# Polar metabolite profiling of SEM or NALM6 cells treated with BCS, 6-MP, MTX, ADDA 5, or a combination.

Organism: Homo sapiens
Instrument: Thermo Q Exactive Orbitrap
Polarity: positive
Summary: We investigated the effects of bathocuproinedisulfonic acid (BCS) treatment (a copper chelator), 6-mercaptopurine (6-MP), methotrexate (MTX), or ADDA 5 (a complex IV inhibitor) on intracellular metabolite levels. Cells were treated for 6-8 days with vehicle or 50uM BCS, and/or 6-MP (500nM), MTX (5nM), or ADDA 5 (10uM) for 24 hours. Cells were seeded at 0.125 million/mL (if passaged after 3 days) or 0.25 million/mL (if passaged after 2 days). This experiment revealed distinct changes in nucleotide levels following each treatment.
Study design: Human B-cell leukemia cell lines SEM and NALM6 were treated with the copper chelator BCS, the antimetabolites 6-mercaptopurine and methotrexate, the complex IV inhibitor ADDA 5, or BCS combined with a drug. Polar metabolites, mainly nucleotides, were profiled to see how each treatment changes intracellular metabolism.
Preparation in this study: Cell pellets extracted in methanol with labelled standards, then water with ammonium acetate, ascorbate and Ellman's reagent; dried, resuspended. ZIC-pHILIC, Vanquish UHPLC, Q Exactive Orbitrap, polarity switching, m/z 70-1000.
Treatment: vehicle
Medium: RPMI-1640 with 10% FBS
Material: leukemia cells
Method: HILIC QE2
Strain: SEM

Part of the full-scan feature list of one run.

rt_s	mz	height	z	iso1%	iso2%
262	157.050	1.2e5	-	-	-
262	172.133	1.1e5	-	-	-
264	199.071	5.6e5	-	-	-
264	268.093	4.0e5	-	-	-
264	317.098	2.2e5	-	-	-
264	90.108	1.8e5	-	-	-
264	413.943	1.7e5	-	-	-
264	304.113	1.7e5	-	-	-
264	774.633	1.3e5	-	-	-
264	374.127	1.3e5	-	-	-
264	442.912	1.1e5	-	-	-
264	116.071	1.1e5	-	-	-
264	250.118	1.0e5	-	-	-
264	360.112	1.0e5	-	-	-
265	414.029	4.5e5	-	-	-
265	201.051	3.1e5	-	-	-
265	143.154	1.5e5	-	-	-
265	89.060	1.4e5	-	-	-
265	206.102	1.3e5	-	-	-
265	286.056	1.3e5	-	-	-
265	277.199	1.3e5	-	-	-
265	90.218	1.0e5	-	-	-
266	156.066	1.2e6	1	10	-
266	241.082	6.1e5	-	-	-
266	813.683	1.2e5	-	-	-
266	335.006	1.2e5	-	-	-
266	398.118	1.2e5	-	-	-
268	281.099	2.7e5	-	-	-
268	355.005	2.1e5	-	-	-
268	164.143	1.8e5	-	-	-
268	281.140	1.4e5	-	-	-
268	228.232	1.1e5	-	-	-
269	124.087	1.0e6	-	-	-
269	129.105	8.3e5	-	-	-
269	259.092	7.2e5	-	-	-
269	327.118	6.6e5	-	-	-
269	286.092	5.6e5	-	-	-
269	146.081	2.2e5	-	-	-
269	158.190	1.8e5	-	-	-
269	184.108	1.2e5	-	-	-
